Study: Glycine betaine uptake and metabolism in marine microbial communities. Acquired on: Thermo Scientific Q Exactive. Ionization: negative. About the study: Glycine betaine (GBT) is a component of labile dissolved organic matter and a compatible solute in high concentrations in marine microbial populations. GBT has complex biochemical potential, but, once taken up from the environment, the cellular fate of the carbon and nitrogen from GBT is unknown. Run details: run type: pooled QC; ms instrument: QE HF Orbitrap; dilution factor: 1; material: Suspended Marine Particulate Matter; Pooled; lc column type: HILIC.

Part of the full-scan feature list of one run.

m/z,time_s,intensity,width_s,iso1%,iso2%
74.9895,161,2.4e6,5,-,-
92.0204,161,1.5e6,4,-,-
514.3241,161,1.2e6,5,28,-
513.3296,161,1.2e6,4,-,-
107.0352,161,1.1e6,4,-,-
93.0002,161,1.0e6,5,-,-
121.0284,161,1.2e8,4,8,-
209.0452,161,6.0e6,4,10,-
178.0264,161,1.6e6,4,-,-
159.1018,161,1.1e6,4,-,-
225.1606,162,1.9e7,5,13,1
357.0618,162,1.8e6,4,-,-
213.0117,162,1.3e6,4,24,-
60.9830,162,1.3e6,11,-,-
61.0005,164,1.4e6,13,-,-
61.9870,166,2.5e6,11,-,-
116.9274,167,2.9e6,32,-,-
94.9794,167,2.4e6,29,-,-
106.0399,168,6.2e6,5,-,-
107.0351,168,1.6e6,4,-,-
132.0557,168,1.2e6,4,-,-
61.0166,169,1.5e6,5,-,-
337.9063,169,1.3e6,73,-,-
60.9666,169,1.3e6,21,-,-
60.9833,170,1.3e6,15,-,-
61.0005,173,1.3e6,47,-,-
166.0535,175,1.2e6,470,-,-
94.9794,176,2.1e6,6,-,-
60.9830,178,1.2e6,10,-,-
106.0399,180,6.3e6,4,-,-
107.0351,180,1.2e6,4,-,-
60.9878,181,6.4e6,18,-,-
61.0010,181,1.2e6,9,-,-
94.9794,185,2.3e6,12,-,-
60.9829,186,1.3e6,4,-,-
106.0399,190,8.5e6,7,-,-
107.0352,190,1.9e6,4,-,-
83.0239,190,1.8e6,7,-,-
132.0557,190,1.2e6,6,-,-
91.0290,190,1.0e6,7,-,-
65.0133,193,1.3e6,5,-,-
109.0396,193,1.3e6,10,-,-
60.9832,193,1.3e6,9,-,-
61.0008,198,1.2e6,6,-,-
129.0597,199,2.1e6,4,-,-
60.9830,202,1.3e6,8,-,-
82.9529,204,1.2e6,19,-,-
60.9668,205,1.1e6,5,-,-
129.0597,208,5.0e6,18,6,-
60.9833,210,1.3e6,19,-,-
106.0399,211,9.9e6,4,-,-
83.0239,211,2.1e6,6,-,-
107.0351,211,1.6e6,4,-,-
109.0396,211,1.5e6,4,-,-
91.0290,211,9.6e5,7,-,-
248.9732,213,4.9e7,402,-,-
116.9274,213,2.4e6,41,-,-
60.9667,214,1.4e6,8,-,-
106.0399,221,8.4e6,3,6,-
107.0351,221,1.5e6,4,-,-
132.0557,221,1.0e6,4,-,-
91.0290,221,9.1e5,4,-,-
83.0239,222,1.6e6,4,-,-
109.0396,222,1.4e6,5,-,-
60.9833,223,1.3e6,7,-,-
61.9870,227,2.2e6,4,-,-
106.0399,231,1.1e7,3,5,-
61.9870,231,4.8e6,4,-,-
109.0396,231,1.6e6,4,-,-
126.9040,233,1.9e6,10,-,-
60.9832,234,1.3e6,21,-,-
83.0239,235,2.4e6,4,-,-
107.0352,235,1.6e6,5,-,-
82.0398,235,1.0e6,5,-,-
91.0290,235,9.6e5,4,-,-
61.0006,238,1.4e6,54,-,-
60.9666,238,1.2e6,11,-,-
61.0166,238,9.4e5,12,-,-
60.9830,240,1.1e6,8,-,-
209.9487,242,3.2e6,16,14,13
61.9871,243,4.5e7,18,-,-
146.9650,243,1.3e6,28,-,-
60.9832,245,1.4e6,25,-,-
109.0396,246,1.1e6,7,-,-
106.0399,249,1.0e7,7,-,-
107.0352,249,1.8e6,7,-,-
132.0557,249,1.5e6,7,-,-
91.0290,249,1.2e6,7,-,-
131.0353,249,9.9e5,7,-,-
114.0192,253,1.6e6,15,-,-
106.0399,253,9.4e6,4,-,-
83.0239,253,2.6e6,4,-,-
107.0352,253,1.7e6,6,-,-
109.0396,253,1.4e6,4,-,-
91.0290,253,1.2e6,4,-,-
65.0133,253,9.7e5,5,-,-
82.0399,253,9.6e5,4,-,-
92.0242,253,9.0e5,6,-,-
115.0255,255,2.9e6,13,6,-
60.9667,260,1.7e6,10,-,-
283.2644,260,1.5e6,269,-,-
61.0166,260,1.2e6,5,-,-
249.9767,260,1.0e6,391,-,-
71.0126,262,9.7e5,35,-,-
60.9830,264,1.2e6,8,-,-
109.0396,264,1.1e6,5,-,-
83.0239,265,1.5e6,8,-,-
60.9832,267,1.4e6,18,-,-
179.0868,272,3.1e6,38,-,-
106.0399,277,1.0e7,4,6,-
107.0352,277,2.1e6,5,-,-
91.0290,277,1.2e6,5,-,-
82.0398,277,9.3e5,6,-,-
116.9274,281,1.9e6,88,-,-
60.9830,281,9.8e5,14,-,-
106.0399,283,1.2e7,4,-,-
83.0239,283,3.3e6,4,-,-
107.0352,283,2.7e6,4,-,-
109.0396,283,1.9e6,4,-,-
82.0398,283,1.6e6,4,-,-
132.0557,283,1.3e6,5,-,-
91.0290,283,1.2e6,4,-,-
145.0510,283,1.1e6,6,-,-
65.0133,283,1.0e6,10,-,-
61.0004,285,1.5e6,32,-,-
60.9831,292,1.3e6,11,-,-
61.9871,295,2.4e6,5,-,-
106.0399,298,7.1e6,4,-,-
93.0002,298,2.0e6,18,-,-
132.0557,298,9.9e5,4,-,-
61.0006,301,1.3e6,17,-,-
94.9795,303,5.0e6,231,-,-
83.0239,303,1.5e6,8,-,-
60.9879,306,6.5e6,34,-,-
60.9667,306,1.4e6,5,-,-
60.9957,307,6.5e6,204,-,-
60.9833,307,1.2e6,8,-,-
60.9832,310,1.1e6,15,-,-
107.0352,311,1.6e6,9,-,-
109.0396,311,1.2e6,9,-,-
65.0133,311,9.0e5,5,-,-
60.9668,315,9.7e5,7,-,-
136.0402,319,2.6e6,6,-,-
89.0232,323,1.4e6,50,-,-
60.9829,323,1.3e6,20,-,-
61.9870,324,2.6e6,32,-,-
60.9667,324,1.4e6,5,-,-
134.0462,324,1.0e6,15,-,-
61.0004,325,1.3e6,33,-,-
136.0403,329,5.2e6,20,-,-
106.0399,331,9.0e6,5,6,-
83.0239,331,1.8e6,5,-,-
109.0396,331,1.4e6,4,-,-
107.0352,331,1.4e6,5,-,-
82.0398,331,9.8e5,5,-,-
91.0290,331,9.6e5,4,-,-
61.0005,335,1.4e6,19,-,-
83.0239,336,2.1e6,4,-,-
61.0165,336,9.3e5,10,-,-
60.9826,337,1.2e6,6,-,-
61.9870,343,2.4e6,18,-,-
107.0352,348,1.4e6,7,-,-
60.9830,348,1.3e6,20,-,-
106.0399,353,9.2e6,4,-,-
132.0557,353,1.3e6,4,-,-
91.0290,353,9.4e5,9,-,-
61.9871,355,2.3e6,20,-,-
109.0396,357,1.3e6,16,-,-
82.0399,357,1.0e6,5,-,-
60.9833,363,1.1e6,15,-,-
106.0399,365,9.3e6,5,-,-
106.0399,369,1.3e7,4,5,-
83.0239,369,2.9e6,4,-,-
107.0352,369,2.5e6,4,-,-
109.0396,369,1.7e6,4,-,-
65.0133,369,1.4e6,4,-,-
91.0290,369,1.4e6,4,-,-
82.0398,369,1.3e6,4,-,-
92.0242,369,1.2e6,4,-,-
145.0510,369,1.1e6,4,-,-
61.0165,369,1.2e6,7,-,-
60.9667,370,1.9e6,5,-,-
124.9903,374,8.2e6,37,-,-
60.9828,374,1.1e6,10,-,-
60.9669,375,1.6e6,5,-,-
61.9870,378,2.2e6,17,-,-
60.9667,380,1.7e6,7,-,-
61.0168,382,1.3e6,7,-,-
60.9829,385,1.1e6,7,-,-
83.0239,389,2.5e6,6,-,-
106.0399,395,9.3e6,4,6,-
109.0396,395,1.6e6,4,-,-
65.0133,395,1.4e6,6,-,-
91.0290,395,1.0e6,4,-,-
82.0398,395,9.9e5,4,-,-
60.9832,400,1.2e6,11,-,-
61.9954,402,8.0e6,4,-,-
60.9878,402,5.7e6,30,-,-
83.0239,409,1.8e6,8,-,-
60.9832,409,1.2e6,11,-,-
65.0133,412,1.2e6,5,-,-
60.9665,414,1.6e6,9,-,-
61.0166,414,1.3e6,8,-,-
128.0343,414,1.1e6,31,-,-
78.9177,415,3.2e7,36,-,-
106.0399,417,7.6e6,6,7,-
107.0352,417,1.2e6,8,-,-
61.0006,417,1.2e6,22,-,-
109.0396,417,1.1e6,4,-,-
80.9156,418,3.8e7,37,-,-
140.9183,419,3.2e6,44,-,-
60.9830,420,1.3e6,9,-,-
142.9163,422,3.3e6,44,-,-
180.8414,422,2.6e6,55,-,-
178.8434,423,2.5e6,55,-,-
60.9830,425,1.4e6,14,-,-
60.9667,426,1.3e6,7,-,-
60.9878,429,6.6e6,11,-,-
75.0075,429,1.4e6,274,-,-
83.0239,430,1.9e6,4,-,-
305.6794,430,9.7e5,70,-,-
303.6813,431,1.8e6,70,-,-
61.0008,437,1.2e6,12,-,-
60.9832,439,1.5e6,11,-,-
60.9957,440,6.5e6,12,-,-
60.0079,441,2.4e6,62,-,-
60.9918,442,6.5e8,110,-,-
182.8243,444,1.1e6,67,-,-
83.0239,445,1.5e6,4,-,-
60.9828,445,1.1e6,4,-,-
107.0352,445,1.1e6,4,-,-
60.9668,446,1.5e6,5,-,-
61.0165,446,1.1e6,4,-,-
60.9879,452,6.2e6,24,-,-
61.0012,453,1.2e6,8,-,-
106.0399,453,4.4e6,8,7,-
107.0352,453,1.4e6,6,-,-
60.9831,458,1.4e6,10,-,-
61.0170,466,1.4e6,4,-,-
61.0006,473,1.2e6,36,-,-
60.9834,475,1.1e6,11,-,-
60.9826,476,9.4e5,10,-,-
169.8332,482,9.9e5,33,-,-
60.9667,483,1.4e6,10,-,-
61.0165,483,9.9e5,14,-,-
134.8936,486,3.8e6,57,-,-
136.8906,486,1.2e6,58,-,-
155.0011,488,2.1e6,33,-,-
92.9268,492,1.3e6,11,-,-
92.9268,495,1.7e6,78,-,-
94.9239,495,1.1e6,49,-,-
128.8911,500,1.5e6,19,-,-
132.8668,500,1.2e6,98,-,-
106.0399,502,4.7e6,4,5,-
107.0352,502,9.3e5,4,-,-
61.9871,503,1.4e6,18,-,-
60.0079,514,9.3e5,32,-,-
61.9871,517,1.4e6,6,-,-
153.0387,525,1.5e6,13,5,-
155.0011,529,1.9e6,36,-,-
61.9871,529,1.7e6,8,-,-
94.9239,535,9.6e5,24,-,-
61.9871,540,2.0e6,9,-,-
61.9870,550,2.0e6,6,-,-
61.9871,557,1.8e6,7,-,-
70.9448,558,1.6e6,31,-,-
72.9419,560,1.3e6,31,-,-
96.9686,564,9.8e6,73,1,1
98.9657,567,4.0e6,70,1,-
154.0171,568,2.2e6,10,4,-
94.9239,568,1.1e6,16,-,-
130.8882,569,4.1e6,8,11,36
128.8911,569,3.6e6,8,13,-
167.0124,569,1.7e6,14,6,5
106.0399,571,2.3e6,7,-,-
61.9870,571,2.1e6,7,-,-
155.9103,571,9.8e5,5,-,-
167.0203,572,2.1e6,8,-,-
170.8325,572,1.2e6,6,-,-
169.8332,572,1.0e6,7,-,-
60.9829,574,1.2e6,8,-,-
135.0289,578,3.0e6,15,-,-
61.0004,578,1.3e6,15,-,-
60.9832,579,1.3e6,11,-,-
60.9667,580,1.8e6,8,-,-
61.9870,581,2.6e6,7,-,-
61.0165,581,1.1e6,7,-,-
61.0174,584,9.3e5,17,-,-
60.0079,585,1.9e6,18,-,-
60.9879,585,6.6e6,33,-,-
106.0399,589,4.2e6,9,-,-
61.9870,589,2.4e6,20,-,-
107.0351,589,1.4e6,10,-,-
129.0183,589,9.1e5,12,-,-
60.9958,590,6.5e6,31,-,-
253.0930,593,1.5e6,14,-,-
115.0026,595,4.1e6,13,4,-
60.9830,596,1.3e6,6,-,-
60.9667,602,1.7e6,9,-,-
61.0165,602,1.3e6,8,-,-
245.0431,603,2.1e6,11,-,-
107.0352,603,9.3e5,8,-,-
106.0399,603,2.9e6,6,-,-
61.9870,607,2.2e6,43,-,-
61.0006,607,1.4e6,24,-,-
60.9828,610,1.3e6,7,-,-
124.0063,611,6.6e6,15,-,-
61.0006,614,1.3e6,21,-,-
60.9833,615,1.3e6,7,-,-
128.0315,616,1.8e6,14,-,-
60.9957,620,6.6e6,5,-,-
60.9667,620,1.6e6,4,-,-
61.0165,620,1.1e6,5,-,-
60.9827,623,1.2e6,8,-,-
60.9957,627,6.5e6,58,-,-
181.0711,627,1.3e6,12,7,-
106.0399,628,5.8e6,4,-,-
109.0396,628,1.6e6,4,-,-
61.0012,628,1.2e6,3,-,-
145.0510,628,1.1e6,4,-,-
132.0557,628,9.7e5,4,-,-
253.0929,629,1.8e6,15,11,-
61.0166,632,9.8e5,6,-,-
60.9832,633,1.4e6,8,-,-
60.9667,637,1.4e6,10,-,-
60.9817,637,9.9e5,4,-,-
61.0013,639,1.2e6,3,-,-
165.0185,642,1.3e7,10,8,-
121.0284,642,4.6e6,10,8,-
106.0399,643,3.2e6,10,-,-
94.9794,644,1.6e7,27,-,-
172.9572,644,6.1e6,17,-,-
154.9465,644,2.3e6,17,-,-
76.9688,644,1.5e6,26,-,-
60.9833,644,1.3e6,21,-,-
60.9879,645,6.7e6,53,-,-
95.9790,645,9.3e5,26,-,-
61.9870,647,2.7e6,19,-,-
96.9686,647,2.0e6,4,-,-
107.0352,647,1.7e6,4,-,-
80.9156,647,9.7e5,4,-,-
98.9656,647,9.2e5,4,-,-
61.0016,652,1.1e6,4,-,-
107.0351,653,1.7e6,6,-,-
106.0399,654,5.8e6,6,5,-
132.0557,655,1.3e6,7,-,-
267.0723,659,2.0e6,10,11,-
60.0079,661,1.9e6,92,-,-
60.9666,661,1.4e6,8,-,-
61.0166,662,1.3e6,8,-,-
83.0239,664,1.2e6,9,-,-
109.0396,665,9.3e5,9,-,-
155.0584,668,9.7e5,22,-,-
61.9870,668,2.4e6,29,-,-
60.9827,669,1.2e6,4,-,-
60.9667,673,1.2e6,35,-,-
60.9830,676,1.1e6,14,-,-
60.9831,684,1.5e6,11,-,-
107.0352,692,1.8e6,6,-,-
61.0006,692,1.3e6,57,-,-
109.0396,692,1.2e6,7,-,-
132.0557,692,9.7e5,7,-,-
106.0399,693,5.0e6,6,5,-
61.0012,696,1.1e6,3,-,-
60.0079,697,1.7e6,54,-,-
351.0412,697,1.6e6,15,15,-
60.9829,697,1.2e6,12,-,-
80.9639,698,1.1e6,263,-,-
107.0351,700,1.5e6,4,-,-
83.0239,700,1.4e6,4,-,-
60.9879,701,6.8e6,30,-,-
317.0549,702,7.9e6,12,10,4
61.9870,704,2.5e6,39,-,-
146.0449,705,5.9e6,12,6,-
60.9667,709,1.6e6,6,-,-
60.9831,710,1.4e6,13,-,-
61.0165,710,1.1e6,7,-,-
353.1494,711,5.1e6,12,-,-
60.9667,720,1.2e6,4,-,-
121.0433,726,5.8e6,11,5,-
106.0399,726,3.0e6,8,-,-
117.0182,726,2.1e6,10,5,-
60.9831,731,1.3e6,23,-,-
60.9666,731,9.5e5,5,-,-
61.0168,732,1.2e6,5,-,-
248.9732,735,7.0e7,15,2,-
61.9870,735,6.9e6,4,-,-
106.0399,735,2.6e6,5,-,-
107.0352,735,1.6e6,5,-,-
337.9063,735,1.3e6,16,-,-
123.9010,735,1.1e6,4,-,-
117.0182,735,1.1e6,5,-,-
109.0396,735,1.1e6,6,-,-
560.8756,735,1.0e6,7,-,-
61.0173,738,1.1e6,6,-,-
60.9666,741,1.9e6,6,-,-
61.0165,741,1.7e6,6,-,-
60.9826,743,1.0e6,6,-,-
165.0185,748,4.0e6,10,10,-
60.9827,748,1.1e6,10,-,-
